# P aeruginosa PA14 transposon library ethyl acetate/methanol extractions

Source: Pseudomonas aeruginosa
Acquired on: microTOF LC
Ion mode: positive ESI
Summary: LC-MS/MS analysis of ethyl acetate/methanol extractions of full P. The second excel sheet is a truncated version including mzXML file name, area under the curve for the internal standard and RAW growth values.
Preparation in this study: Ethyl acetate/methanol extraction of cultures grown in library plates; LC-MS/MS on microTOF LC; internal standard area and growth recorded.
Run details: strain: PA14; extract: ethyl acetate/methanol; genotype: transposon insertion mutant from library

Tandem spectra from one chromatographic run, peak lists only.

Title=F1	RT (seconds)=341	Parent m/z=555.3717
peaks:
112.0825;0.087
187.0581;0.126
211.1325;0.759
239.1646;0.241
286.1924;0.093
313.1070;0.095
357.1861;0.684
358.1954;0.202
385.2174;0.215
409.2952;1.000
410.2997;0.158
424.7894;0.111
535.3358;0.100
553.3385;0.167
$$$$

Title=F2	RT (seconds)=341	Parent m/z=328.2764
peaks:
147.0666;0.172
159.0689;0.752
160.0762;0.162
168.0777;0.212
172.0753;0.440
183.0688;0.162
184.0779;0.596
186.0970;0.273
198.0949;0.141
203.0266;0.182
208.0215;0.167
209.0864;0.177
214.1237;0.323
326.2471;1.000
$$$$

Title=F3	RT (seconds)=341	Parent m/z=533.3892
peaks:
95.0899;0.161
97.0626;0.122
111.1184;0.167
121.0981;0.092
129.0936;0.087
135.1198;0.264
153.1288;0.928
154.1319;0.168
163.1491;1.000
171.1396;0.480
181.1620;0.763
182.1658;0.210
199.1709;0.432
200.1699;0.182
$$$$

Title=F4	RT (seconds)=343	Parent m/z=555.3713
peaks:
211.1324;0.553
221.1570;0.090
239.1622;0.285
288.1957;0.099
313.0940;0.083
357.1870;0.958
358.1918;0.285
374.7793;0.072
385.2208;0.388
386.2253;0.096
396.2909;0.083
409.2926;1.000
410.2979;0.408
411.2058;0.110
$$$$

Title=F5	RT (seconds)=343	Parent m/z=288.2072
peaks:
92.0492;0.096
146.0598;0.160
147.0708;0.192
174.0560;0.126
175.0643;0.700
176.0678;0.105
177.0705;0.089
186.0560;0.563
187.0592;0.137
188.0689;0.167
189.0764;0.092
202.0838;0.103
214.0864;0.094
286.1793;1.000
$$$$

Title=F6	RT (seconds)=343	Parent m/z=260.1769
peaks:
130.0731;0.254
133.0558;0.237
146.0610;0.525
168.1721;0.195
174.0583;0.186
175.0656;1.000
176.0654;0.254
186.0561;0.331
188.0728;0.254
190.0857;0.263
200.1004;0.203
230.1472;0.203
238.8729;0.220
244.1624;0.195
$$$$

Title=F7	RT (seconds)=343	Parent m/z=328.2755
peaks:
159.0019;0.442
172.0835;0.508
186.0847;0.656
192.0415;0.476
197.0824;0.492
199.0739;0.524
232.1337;0.476
238.1150;0.508
255.1320;1.000
273.1321;0.492
291.1464;0.442
310.1870;0.459
313.1577;0.442
326.3785;0.607
$$$$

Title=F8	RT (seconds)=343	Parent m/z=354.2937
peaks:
156.1058;0.160
159.0691;0.336
172.0784;1.000
173.0842;0.336
185.0837;0.184
186.0941;0.488
219.1804;0.280
228.1403;0.272
242.1646;0.208
288.2173;0.152
325.3430;0.168
352.2584;0.488
$$$$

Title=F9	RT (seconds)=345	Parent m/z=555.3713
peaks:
85.0281;0.058
132.0506;0.062
187.0531;0.120
198.0681;0.058
211.1302;0.627
212.1458;0.099
239.1620;0.260
357.1903;0.614
358.1991;0.069
385.2215;0.304
409.2924;1.000
410.3006;0.276
411.1952;0.113
517.9753;0.062
$$$$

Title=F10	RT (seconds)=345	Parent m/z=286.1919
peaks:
133.0559;0.077
146.0663;0.093
147.0654;0.107
174.0528;0.110
175.0651;0.565
176.0707;0.093
183.0775;0.100
184.0888;0.098
186.0557;1.000
187.0589;0.150
188.0733;0.206
189.0766;0.086
200.0777;0.140
201.0791;0.093
$$$$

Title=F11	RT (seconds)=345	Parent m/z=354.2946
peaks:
159.0729;0.314
172.0744;1.000
173.0810;0.157
174.0921;0.103
184.0706;0.167
186.1005;0.289
198.0950;0.093
209.0893;0.098
227.1788;0.157
228.1405;0.113
284.2062;0.221
352.2662;0.211
$$$$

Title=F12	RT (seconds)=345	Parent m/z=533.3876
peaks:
79.0560;0.090
83.0870;0.158
93.0723;0.082
97.0702;0.191
107.0889;0.090
111.0872;0.095
135.1193;0.368
139.1119;0.071
153.1293;1.000
163.1497;0.721
171.1400;0.651
181.1620;0.688
199.1716;0.520
200.1781;0.153
$$$$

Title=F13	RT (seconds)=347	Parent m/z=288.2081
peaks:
130.0661;0.062
146.0631;0.330
147.0690;0.119
159.0734;0.146
172.0670;0.061
175.0638;1.000
176.0676;0.125
186.0572;0.709
187.0569;0.180
188.0721;0.422
189.0768;0.068
201.0848;0.085
244.1231;0.074
286.1831;0.671
$$$$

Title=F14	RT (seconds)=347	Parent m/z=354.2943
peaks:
145.0487;0.103
159.0695;0.494
160.0810;0.095
167.0338;0.099
171.0029;0.099
172.0775;1.000
173.0846;0.111
185.0877;0.144
186.1025;0.099
189.0067;0.132
198.0863;0.123
200.1189;0.119
257.1800;0.173
352.2555;0.436
$$$$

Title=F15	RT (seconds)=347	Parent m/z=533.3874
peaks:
83.0868;0.142
95.0885;0.125
97.0690;0.081
107.0865;0.086
109.1046;0.125
111.1143;0.101
135.1182;0.228
153.1282;0.998
163.1509;1.000
171.1396;0.379
181.1600;0.902
182.1635;0.119
189.1487;0.076
199.1709;0.562
$$$$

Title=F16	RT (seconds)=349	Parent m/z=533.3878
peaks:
97.1010;0.075
107.0885;0.065
111.0875;0.106
125.1010;0.058
135.1181;0.422
153.1293;1.000
154.1308;0.155
163.1509;0.889
164.1515;0.107
171.1407;0.578
172.1447;0.092
181.1590;0.819
182.1625;0.132
199.1708;0.653
$$$$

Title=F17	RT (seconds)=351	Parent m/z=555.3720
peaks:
169.0456;0.100
187.0621;0.119
201.0034;0.071
211.1326;1.000
212.1312;0.117
239.1645;0.173
241.1742;0.080
357.1872;0.557
385.2231;0.266
386.2281;0.113
409.2925;0.790
410.3012;0.135
425.2763;0.082
553.6161;0.082
$$$$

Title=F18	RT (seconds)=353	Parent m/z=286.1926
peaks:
116.1059;0.053
146.0635;0.286
147.0667;0.044
162.0578;0.051
175.0629;0.540
177.0394;0.044
184.0833;0.045
186.0576;1.000
187.0621;0.062
188.0693;0.088
196.0727;0.051
200.0789;0.065
202.0890;0.062
237.1326;0.047
$$$$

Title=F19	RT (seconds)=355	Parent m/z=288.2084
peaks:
130.0600;0.108
133.0489;0.075
146.0653;0.073
147.0640;0.126
175.0637;0.863
176.0664;0.097
183.0693;0.073
186.0581;0.407
187.0599;0.130
188.0733;0.260
200.0771;0.141
225.7500;0.081
226.1237;0.077
286.1814;1.000
$$$$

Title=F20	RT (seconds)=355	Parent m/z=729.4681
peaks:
155.1282;0.142
195.0214;0.137
239.1498;0.185
255.2620;0.137
315.1078;1.000
333.1143;0.227
364.1689;0.137
385.2195;0.172
437.3284;0.725
438.3329;0.176
519.2682;0.159
531.2877;0.614
583.3810;0.305
584.3941;0.163
$$$$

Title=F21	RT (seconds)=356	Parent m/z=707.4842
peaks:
97.1028;0.192
111.0489;0.128
125.0990;0.186
153.1317;0.144
163.1496;0.566
181.1584;1.000
182.1637;0.221
191.1794;0.183
199.1716;0.566
209.1877;0.122
239.0974;0.125
293.1288;0.183
377.2600;0.106
379.2964;0.109
$$$$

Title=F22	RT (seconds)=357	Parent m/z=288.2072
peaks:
130.0660;0.106
133.0560;0.100
146.0582;0.194
147.0645;0.170
174.0562;0.185
175.0644;0.897
176.0662;0.375
184.0708;0.111
186.0549;0.968
187.0614;0.223
188.0739;0.364
201.0813;0.138
202.0876;0.155
286.1826;1.000
$$$$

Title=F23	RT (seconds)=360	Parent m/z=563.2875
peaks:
71.0564;0.343
116.0782;0.384
151.1445;0.370
163.1514;0.850
190.1645;0.425
278.2733;0.521
283.2287;0.411
284.1627;0.384
286.1754;0.384
288.1953;0.356
504.2604;1.000
526.4367;0.370
548.2436;0.411
561.3800;0.493
$$$$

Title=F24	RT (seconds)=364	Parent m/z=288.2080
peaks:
130.0659;0.118
146.0591;0.145
147.0701;0.077
159.0737;0.085
174.0571;0.143
175.0637;0.877
176.0739;0.249
186.0557;0.493
187.0598;0.355
188.0743;0.285
190.0945;0.082
200.0713;0.097
202.0846;0.167
286.1796;1.000
$$$$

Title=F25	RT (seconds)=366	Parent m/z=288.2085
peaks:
146.0644;0.252
147.0734;0.315
159.1146;0.083
174.0585;0.125
175.0641;1.000
176.0656;0.308
184.0708;0.071
186.0563;0.612
187.0601;0.127
188.0721;0.163
200.0646;0.103
227.1309;0.074
251.7706;0.085
286.1827;0.806
$$$$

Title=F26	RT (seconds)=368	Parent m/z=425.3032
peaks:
107.0860;1.000
289.0135;0.326
302.1806;0.543
307.0755;0.413
326.2534;0.696
340.3209;0.565
385.2554;0.500
422.3251;0.413
$$$$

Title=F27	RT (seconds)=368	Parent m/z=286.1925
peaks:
129.0725;0.080
144.0605;0.077
146.0622;0.145
147.0716;0.147
167.0836;0.077
174.0525;0.160
175.0638;0.439
176.0730;0.145
186.0583;1.000
187.0609;0.095
188.0714;0.219
196.1003;0.085
200.0774;0.115
217.1103;0.090
$$$$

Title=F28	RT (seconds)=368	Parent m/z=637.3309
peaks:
161.1315;0.088
175.0173;0.126
233.1069;0.088
245.1306;0.082
257.0565;0.085
305.8258;0.129
331.1299;0.103
337.0302;0.531
340.0505;0.088
379.2985;0.158
393.0870;0.232
525.1788;0.466
581.2459;1.000
582.2463;0.358
$$$$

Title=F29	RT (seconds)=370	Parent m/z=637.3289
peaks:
91.0555;0.133
119.0921;0.109
147.1213;0.101
175.0190;0.082
213.0068;0.075
295.1089;0.077
306.2158;0.082
337.0264;0.348
338.0275;0.085
393.0854;0.341
394.0914;0.133
525.1819;0.324
581.2422;1.000
582.2472;0.295
$$$$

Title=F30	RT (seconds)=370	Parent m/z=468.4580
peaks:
102.0933;0.102
128.1039;0.074
172.1219;0.106
187.8347;0.067
311.2976;0.614
312.2965;0.102
328.3315;0.126
329.3303;0.049
355.1775;0.059
366.3393;0.049
368.1227;0.062
368.3507;1.000
369.3527;0.161
468.4525;0.166
$$$$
